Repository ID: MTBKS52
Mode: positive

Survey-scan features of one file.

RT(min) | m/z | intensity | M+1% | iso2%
0.08 | 128.946 | 5.1e1 | - | -
0.09 | 145.927 | 2.3e1 | - | -
0.15 | 128.951 | 4.0e1 | - | -
0.17 | 145.934 | 3.1e1 | - | -
0.24 | 117.931 | 1.9e1 | - | -
0.27 | 145.927 | 2.9e1 | - | -
0.36 | 117.931 | 2.0e1 | - | -
0.36 | 139.961 | 1.5e1 | - | -
0.36 | 117.935 | 2.6e1 | - | -
0.38 | 128.949 | 4.5e1 | - | -
0.46 | 117.934 | 2.0e1 | - | -
0.48 | 143.956 | 2.2e1 | - | -
0.57 | 117.933 | 2.0e1 | - | -
0.57 | 143.958 | 2.0e1 | - | -
0.58 | 158.959 | 7.6e1 | - | -
0.58 | 186.955 | 2.7e1 | - | -
0.63 | 145.926 | 2.6e1 | - | -
0.69 | 146.160 | 4.9e1 | - | -
0.69 | 232.918 | 2.8e1 | - | -
0.70 | 412.912 | 8.0e1 | - | -
0.70 | 296.938 | 6.7e1 | - | -
0.70 | 757.818 | 4.1e1 | - | -
0.70 | 265.927 | 3.1e1 | - | -
0.70 | 711.791 | 2.6e1 | - | -
0.70 | 105.003 | 2.5e1 | - | -
0.70 | 116.983 | 2.5e1 | - | -
0.70 | 884.757 | 2.0e1 | - | -
0.71 | 610.877 | 7.9e1 | - | -
0.71 | 525.893 | 7.5e1 | - | -
0.71 | 411.914 | 7.0e1 | - | -
0.71 | 611.875 | 6.6e1 | - | -
0.71 | 674.809 | 6.0e1 | - | -
0.71 | 754.848 | 5.4e1 | - | -
0.71 | 327.889 | 5.3e1 | - | -
0.71 | 498.903 | 5.2e1 | - | -
0.71 | 615.849 | 4.8e1 | - | -
0.71 | 100.023 | 4.7e1 | - | -
0.71 | 584.883 | 4.5e1 | - | -
0.71 | 499.885 | 4.3e1 | - | -
0.71 | 451.894 | 4.3e1 | - | -
0.71 | 583.876 | 3.8e1 | - | -
0.71 | 285.889 | 3.4e1 | - | -
0.71 | 110.313 | 3.3e1 | - | -
0.71 | 683.815 | 2.8e1 | - | -
0.71 | 110.674 | 2.8e1 | - | -
0.71 | 110.259 | 2.3e1 | - | -
0.71 | 768.807 | 1.7e1 | - | -
0.71 | 655.819 | 1.6e1 | - | -
0.72 | 269.945 | 8.1e1 | - | -
0.72 | 441.868 | 7.6e1 | - | -
0.72 | 386.913 | 7.5e1 | - | -
0.72 | 496.894 | 6.2e1 | - | -
0.72 | 452.895 | 5.7e1 | - | -
0.72 | 675.810 | 4.3e1 | - | -
0.72 | 869.811 | 3.8e1 | - | -
0.72 | 682.819 | 3.6e1 | - | -
0.72 | 130.016 | 3.0e1 | - | -
0.72 | 475.774 | 2.9e1 | - | -
0.72 | 224.896 | 2.7e1 | - | -
0.72 | 329.892 | 2.3e1 | - | -
0.72 | 369.867 | 2.1e1 | - | -
0.72 | 368.866 | 1.9e1 | - | -
0.72 | 336.910 | 1.7e1 | - | -
0.72 | 151.946 | 1.7e1 | - | -
0.72 | 742.783 | 1.5e1 | - | -
0.73 | 256.939 | 6.2e1 | - | -
0.73 | 263.928 | 4.3e1 | - | -
0.73 | 367.865 | 4.3e1 | - | -
0.73 | 330.852 | 3.8e1 | - | -
0.73 | 271.941 | 3.4e1 | - | -
0.73 | 145.936 | 2.4e1 | - | -
0.74 | 255.938 | 7.1e1 | - | -
0.74 | 301.897 | 5.7e1 | - | -
0.74 | 132.994 | 4.1e1 | - | -
0.74 | 149.952 | 3.4e1 | - | -
0.74 | 123.041 | 2.9e1 | - | -
0.79 | 1094.406 | 5.6e1 | - | -
0.84 | 566.710 | 2.3e1 | - | -
0.85 | 131.049 | 6.9e1 | - | -
0.85 | 298.990 | 6.0e1 | - | -
0.85 | 133.055 | 4.3e1 | - | -
0.85 | 223.969 | 3.5e1 | - | -
0.85 | 397.851 | 3.3e1 | - | -
0.85 | 149.062 | 7.4e1 | - | -
0.85 | 120.062 | 6.1e1 | - | -
0.86 | 524.829 | 2.5e1 | - | -
0.87 | 203.050 | 6.2e1 | - | -
0.87 | 177.060 | 2.8e1 | - | -
0.89 | 517.003 | 6.3e1 | - | -
0.91 | 134.043 | 8.1e1 | - | -
0.91 | 193.066 | 4.6e1 | - | -
0.91 | 120.065 | 3.8e1 | - | -
0.92 | 344.125 | 5.9e1 | - | -
0.93 | 441.093 | 7.7e1 | - | -
0.93 | 136.059 | 6.6e1 | - | -
0.93 | 271.076 | 5.8e1 | - | -
0.93 | 322.079 | 3.9e1 | - | -
0.93 | 112.047 | 3.8e1 | - | -
0.93 | 115.036 | 3.6e1 | - | -
0.93 | 712.187 | 3.4e1 | - | -
0.93 | 1580.449 | 2.6e1 | - | -
0.94 | 174.070 | 7.4e1 | - | -
0.94 | 484.105 | 6.1e1 | - | -
0.94 | 1751.015 | 5.7e1 | - | -
0.94 | 820.251 | 5.2e1 | - | -
0.94 | 514.113 | 3.8e1 | - | -
0.94 | 726.176 | 2.7e1 | - | -
0.95 | 613.138 | 7.5e1 | - | -
0.95 | 739.137 | 7.0e1 | - | -
0.95 | 1067.289 | 6.3e1 | - | -
0.95 | 264.019 | 5.8e1 | - | -
0.95 | 133.057 | 4.9e1 | - | -
0.95 | 1125.289 | 3.3e1 | - | -
0.95 | 477.167 | 3.3e1 | - | -
0.95 | 383.546 | 2.6e1 | - | -
0.96 | 229.147 | 7.1e1 | - | -
0.96 | 382.310 | 6.0e1 | - | -
0.96 | 1505.389 | 2.3e1 | - | -
0.96 | 247.042 | 7.3e1 | - | -
0.96 | 454.998 | 6.3e1 | - | -
0.96 | 265.009 | 5.6e1 | - | -
0.96 | 1141.231 | 5.5e1 | - | -
0.96 | 175.113 | 4.9e1 | - | -
0.96 | 1202.209 | 4.7e1 | - | -
0.98 | 861.104 | 5.5e1 | - | -
0.98 | 1581.261 | 4.2e1 | - | -
0.98 | 1241.167 | 3.9e1 | - | -
0.98 | 1221.190 | 2.7e1 | - | -
0.98 | 1185.229 | 2.7e1 | - | -
0.98 | 210.940 | 2.3e1 | - | -
0.98 | 157.007 | 1.8e1 | - | -
0.99 | 264.014 | 4.8e1 | - | -
0.99 | 499.098 | 2.7e1 | - | -
0.99 | 462.176 | 2.2e1 | - | -
1.00 | 348.065 | 5.8e1 | - | -
1.01 | 518.996 | 5.6e1 | - | -
1.01 | 897.055 | 4.3e1 | - | -
1.01 | 517.997 | 3.2e1 | - | -
1.01 | 165.053 | 3.0e1 | - | -
1.01 | 799.120 | 4.7e1 | - | -
1.01 | 1240.196 | 3.1e1 | - | -
1.01 | 123.047 | 2.2e1 | - | -
1.01 | 912.022 | 1.6e1 | - | -
1.01 | 258.106 | 1.5e1 | - | -
1.02 | 448.156 | 3.2e1 | - | -
1.02 | 652.914 | 2.2e1 | - | -
1.03 | 776.098 | 5.3e1 | - | -
1.03 | 805.167 | 5.3e1 | - | -
1.03 | 486.018 | 1.4e1 | - | -
1.04 | 275.991 | 3.5e1 | - | -
1.04 | 1314.182 | 1.6e1 | - | -
1.05 | 433.015 | 2.3e1 | - | -
1.05 | 524.175 | 2.2e1 | - | -
1.06 | 366.104 | 5.0e1 | - | -
1.06 | 354.101 | 2.2e1 | - | -
1.06 | 477.149 | 1.9e1 | - | -
1.07 | 836.104 | 4.8e1 | - | -
1.07 | 576.083 | 3.7e1 | - | -
1.07 | 105.109 | 1.5e1 | - | -
1.07 | 396.027 | 6.3e1 | - | -
1.07 | 275.988 | 4.9e1 | - | -
1.07 | 264.011 | 2.5e1 | - | -
1.07 | 335.066 | 2.1e1 | - | -
1.07 | 133.059 | 1.9e1 | - | -
1.08 | 495.009 | 4.9e1 | - | -
1.08 | 306.003 | 1.8e1 | - | -
1.09 | 652.928 | 1.5e1 | - | -
1.10 | 118.083 | 3.6e1 | - | -
1.10 | 175.115 | 2.4e1 | - | -
1.10 | 499.103 | 1.8e1 | - | -
1.11 | 489.193 | 1.8e1 | - | -
1.12 | 147.075 | 4.7e1 | - | -
1.12 | 264.015 | 2.8e1 | - | -
1.13 | 261.041 | 4.0e1 | - | -
1.13 | 219.027 | 1.5e1 | - | -
1.15 | 147.071 | 4.6e1 | - | -
1.15 | 776.102 | 1.8e1 | - | -
1.15 | 115.039 | 1.5e1 | - | -
1.15 | 591.999 | 1.3e1 | - | -
1.17 | 325.010 | 1.4e1 | - | -
1.18 | 123.043 | 3.5e1 | - | -
1.18 | 138.053 | 2.1e1 | - | -
1.18 | 233.975 | 1.4e1 | - | -
1.18 | 489.181 | 1.4e1 | - | -
1.19 | 497.002 | 1.6e1 | - | -
1.20 | 139.032 | 2.6e1 | - | -
1.20 | 150.055 | 2.1e1 | - | -
1.21 | 543.118 | 4.7e1 | - | -
1.22 | 490.178 | 3.3e1 | - | -
1.23 | 276.115 | 4.5e1 | - | -
1.23 | 189.033 | 2.3e1 | - | -
1.23 | 325.037 | 7.0e1 | - | -
1.24 | 397.039 | 2.4e1 | - | -
1.25 | 261.030 | 2.7e1 | - | -
1.25 | 433.013 | 1.5e1 | - | -
1.25 | 487.035 | 1.5e1 | - | -
1.26 | 143.030 | 1.5e1 | - | -
1.27 | 275.985 | 4.9e1 | - | -
1.27 | 158.957 | 2.0e1 | - | -
1.28 | 738.151 | 1.8e1 | - | -
